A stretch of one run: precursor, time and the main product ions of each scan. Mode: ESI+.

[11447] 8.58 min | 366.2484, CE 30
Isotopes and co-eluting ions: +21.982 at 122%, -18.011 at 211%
{79.9162, 821},{82.8934, 1000},{284.2963, 769},{316.8385, 756}

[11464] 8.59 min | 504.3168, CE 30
{59.0601, 339},{62.9353, 302},{88.1121, 1000},{153.1067, 324},{417.9709, 321},{425.3415, 311},{426.2274, 318}

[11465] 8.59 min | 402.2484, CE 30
{83.0914, 285},{88.1120, 1000},{102.1278, 478},{109.1021, 306},{393.3687, 352}

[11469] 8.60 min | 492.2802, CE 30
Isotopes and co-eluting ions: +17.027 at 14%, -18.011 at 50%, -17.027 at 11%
{59.0604, 681},{88.1120, 661},{102.1279, 1000},{123.1195, 391}

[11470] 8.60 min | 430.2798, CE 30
{88.1121, 1000},{102.1276, 283},{103.8552, 268},{285.3073, 304},{287.3048, 298}

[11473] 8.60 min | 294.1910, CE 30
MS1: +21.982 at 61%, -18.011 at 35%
{55.1482, 645},{58.5914, 712},{61.1445, 688},{61.6284, 676},{71.1604, 636},{89.1421, 728},{113.8704, 683},{121.3194, 1000},{128.1685, 688},{166.4372, 640},{173.6433, 703},{192.4609, 872},{233.9955, 702}

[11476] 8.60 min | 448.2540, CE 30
{88.1117, 1000},{237.0404, 153},{395.9587, 178},{405.3294, 148}

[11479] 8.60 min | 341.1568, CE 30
{88.1124, 756},{101.5477, 848},{123.2076, 1000},{198.4599, 724}

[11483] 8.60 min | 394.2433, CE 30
{88.1119, 954},{137.0903, 845},{188.0205, 845},{195.1228, 1000},{391.6608, 750}

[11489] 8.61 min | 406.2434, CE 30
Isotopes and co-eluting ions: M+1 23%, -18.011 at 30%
{63.9247, 577},{88.1121, 1000},{142.1187, 425},{330.8016, 502},{349.1258, 478}

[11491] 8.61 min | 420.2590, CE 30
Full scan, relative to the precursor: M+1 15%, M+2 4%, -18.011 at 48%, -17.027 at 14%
{99.0441, 1000},{109.7399, 725},{110.0066, 872},{149.8637, 750}

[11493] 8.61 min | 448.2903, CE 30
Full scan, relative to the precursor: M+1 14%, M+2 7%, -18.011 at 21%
{55.3893, 156},{74.2653, 152},{88.1118, 1000},{99.0437, 176},{171.7934, 161},{248.3518, 149}

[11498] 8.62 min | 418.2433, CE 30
{59.0602, 305},{88.1120, 1000},{97.0646, 482},{312.8221, 312}

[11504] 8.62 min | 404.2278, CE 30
{59.0603, 354},{88.1121, 1000},{97.0644, 401},{102.1274, 315},{123.0795, 384},{165.8672, 374},{192.9545, 331},{296.0648, 315},{321.8475, 314},{354.6546, 329},{386.8278, 349}

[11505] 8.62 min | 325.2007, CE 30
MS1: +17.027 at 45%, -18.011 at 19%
{61.4552, 1000},{74.1120, 850},{138.3380, 879},{228.2891, 790}

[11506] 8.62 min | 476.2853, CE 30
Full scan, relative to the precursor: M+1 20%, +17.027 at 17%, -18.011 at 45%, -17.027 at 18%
{59.0604, 1000},{88.1118, 808},{99.0440, 601},{102.1273, 600},{194.8278, 539},{255.9125, 539}

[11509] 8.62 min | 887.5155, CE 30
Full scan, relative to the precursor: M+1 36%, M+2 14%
{111.0444, 57},{119.0853, 1000},{120.0882, 157},{133.0648, 44},{184.0730, 35},{229.0013, 31},{288.1587, 34},{367.3141, 34},{374.7009, 33},{427.2511, 378},{428.2534, 324},{762.5388, 40}

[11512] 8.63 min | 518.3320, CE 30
{59.0602, 472},{65.0468, 377},{71.9930, 478},{88.1120, 1000},{121.9261, 342},{220.9637, 373}

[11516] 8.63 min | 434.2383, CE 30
{51.0127, 335},{88.1118, 1000},{123.0804, 344},{345.0039, 321}

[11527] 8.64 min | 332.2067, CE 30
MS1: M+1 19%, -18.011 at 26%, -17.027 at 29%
{75.9848, 709},{88.1121, 1000},{114.8569, 750},{167.1076, 789}

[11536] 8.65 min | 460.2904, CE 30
{59.0604, 516},{88.1120, 1000},{102.1272, 546},{119.0856, 666},{138.9864, 306},{159.0650, 682},{168.2116, 298},{307.1551, 333},{313.1346, 314}

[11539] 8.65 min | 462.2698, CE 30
{84.1044, 367},{87.9054, 398},{88.1118, 1000},{97.0648, 493},{123.0810, 425},{235.7383, 369}

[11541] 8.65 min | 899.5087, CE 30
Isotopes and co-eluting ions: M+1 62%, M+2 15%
{101.2217, 716},{119.0858, 1000},{153.3161, 807},{372.1022, 722},{430.5478, 745}

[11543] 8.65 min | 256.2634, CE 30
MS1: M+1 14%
{88.3538, 189},{98.0596, 188},{111.0442, 157},{116.7701, 143},{192.3194, 150},{256.2643, 1000}

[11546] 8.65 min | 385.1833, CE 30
{55.8986, 388},{88.1118, 1000},{97.0647, 646},{99.0445, 388},{109.0649, 580},{123.0415, 458},{190.1737, 406}

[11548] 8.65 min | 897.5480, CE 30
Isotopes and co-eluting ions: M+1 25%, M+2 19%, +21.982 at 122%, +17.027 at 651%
{95.0850, 306},{184.0742, 583},{353.3041, 1000},{637.5204, 888}

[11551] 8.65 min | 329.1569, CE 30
{55.1443, 913},{88.1114, 976},{88.6642, 844},{91.4338, 1000},{94.7144, 813},{96.6872, 855},{131.9833, 846},{147.6527, 909},{153.4252, 792},{290.2588, 821}

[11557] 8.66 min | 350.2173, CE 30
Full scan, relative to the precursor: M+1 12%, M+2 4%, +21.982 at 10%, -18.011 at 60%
{50.3598, 871},{101.3904, 886},{101.6633, 765},{126.3312, 760},{148.5808, 1000}

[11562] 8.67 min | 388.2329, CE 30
{54.7629, 193},{58.5240, 198},{66.3933, 222},{67.3939, 245},{80.1429, 207},{88.1116, 1000},{118.1985, 218},{122.5678, 194}

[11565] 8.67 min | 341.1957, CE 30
{59.3370, 1000},{63.7632, 806},{73.6070, 839},{137.3082, 946},{204.4689, 864},{215.1006, 859},{225.4856, 947}

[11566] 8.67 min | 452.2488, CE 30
{63.1731, 912},{72.7562, 788},{89.0595, 1000},{208.1538, 767},{229.3099, 752}

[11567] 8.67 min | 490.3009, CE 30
{59.0606, 574},{88.1121, 1000},{97.0645, 325},{267.1316, 371},{387.2144, 296}

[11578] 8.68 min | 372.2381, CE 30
{88.1121, 1000},{100.7061, 235},{118.9980, 264},{125.3915, 252},{370.6589, 282}

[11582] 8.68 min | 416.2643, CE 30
{50.7738, 255},{56.2640, 279},{88.1120, 1000},{102.1279, 329},{110.6206, 303},{113.0784, 280}

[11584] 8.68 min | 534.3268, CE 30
{59.0608, 633},{88.1118, 1000},{102.1276, 662},{123.0805, 673},{297.9881, 512},{333.3395, 504},{505.1180, 648}

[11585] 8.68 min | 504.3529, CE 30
{59.0606, 392},{88.1119, 1000},{97.0647, 542},{123.0809, 351},{199.1767, 361}

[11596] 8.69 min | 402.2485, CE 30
{74.0963, 552},{88.1120, 1000},{97.0647, 356},{102.1275, 726},{349.8859, 360}

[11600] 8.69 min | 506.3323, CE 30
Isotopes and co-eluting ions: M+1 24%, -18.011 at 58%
{57.9015, 242},{74.0967, 241},{88.1119, 1000},{99.0439, 399}

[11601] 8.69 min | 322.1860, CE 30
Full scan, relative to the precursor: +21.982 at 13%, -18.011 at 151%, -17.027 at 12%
{57.1271, 836},{58.5725, 1000},{72.7594, 972},{96.2755, 962},{106.3220, 903},{259.4446, 923}

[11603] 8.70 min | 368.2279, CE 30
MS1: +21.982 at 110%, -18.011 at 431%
{59.6101, 785},{74.7811, 953},{84.3894, 830},{91.5278, 870},{234.0431, 787},{248.5557, 1000},{302.8894, 976}

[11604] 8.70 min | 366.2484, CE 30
{71.3005, 751},{115.0607, 889},{143.6895, 816},{157.5865, 915},{207.6571, 789},{284.2953, 1000}

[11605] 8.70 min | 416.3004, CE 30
{56.0197, 259},{59.0603, 373},{67.9844, 275},{88.1120, 1000},{97.0646, 283},{165.9638, 257}

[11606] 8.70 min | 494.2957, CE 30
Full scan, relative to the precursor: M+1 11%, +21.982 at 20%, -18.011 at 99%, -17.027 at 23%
{59.0603, 936},{137.1154, 898},{206.1390, 918},{289.1201, 1000},{465.8832, 971}

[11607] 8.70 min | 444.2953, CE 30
{59.0603, 279},{88.1119, 1000},{229.8019, 306},{286.9736, 334}

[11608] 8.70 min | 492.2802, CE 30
{76.0932, 330},{88.1118, 412},{102.1277, 1000},{123.0800, 352},{143.1728, 338}

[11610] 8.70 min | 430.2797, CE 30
{50.9598, 313},{88.1120, 1000},{94.0310, 273},{177.7858, 257},{274.3350, 279}

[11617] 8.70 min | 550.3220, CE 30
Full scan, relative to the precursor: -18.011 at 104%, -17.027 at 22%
{73.5748, 820},{74.0963, 1000},{90.1929, 665},{96.6230, 703},{108.3781, 695},{117.0818, 697},{119.1934, 694}

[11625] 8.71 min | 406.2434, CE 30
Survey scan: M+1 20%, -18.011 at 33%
{88.1119, 1000},{114.0583, 688},{235.1609, 787},{270.7418, 691}

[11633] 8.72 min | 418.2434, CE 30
{72.8747, 355},{72.9698, 346},{88.1118, 1000},{94.0040, 429},{106.9671, 394},{149.0784, 370},{173.1746, 380},{299.9243, 365},{343.8897, 404}

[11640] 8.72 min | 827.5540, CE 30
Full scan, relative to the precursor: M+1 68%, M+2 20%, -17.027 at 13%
{102.0550, 316},{146.9823, 670},{184.0738, 1000},{237.7883, 237},{321.9922, 227},{327.2924, 538},{611.5052, 987},{645.4848, 813}

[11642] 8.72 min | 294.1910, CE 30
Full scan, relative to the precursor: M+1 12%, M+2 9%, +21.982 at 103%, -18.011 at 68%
{55.2564, 1000},{61.6046, 889},{76.0989, 855},{118.7644, 872},{120.3523, 879},{188.4013, 966}

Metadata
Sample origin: Caenorhabditis elegans
Mass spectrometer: Thermo Orbitrap ID-X Tribrid
Study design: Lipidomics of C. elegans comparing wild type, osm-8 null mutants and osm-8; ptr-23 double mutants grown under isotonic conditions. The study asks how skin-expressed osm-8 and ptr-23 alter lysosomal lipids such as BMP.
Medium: NGM plates with OP50, 51 mM NaCl
Time: day 1 adult
Method: positive mode lipidomics, C18
Genotype: osm-8(dr170) mutant
Material: whole worms (day 1 adults)
Project: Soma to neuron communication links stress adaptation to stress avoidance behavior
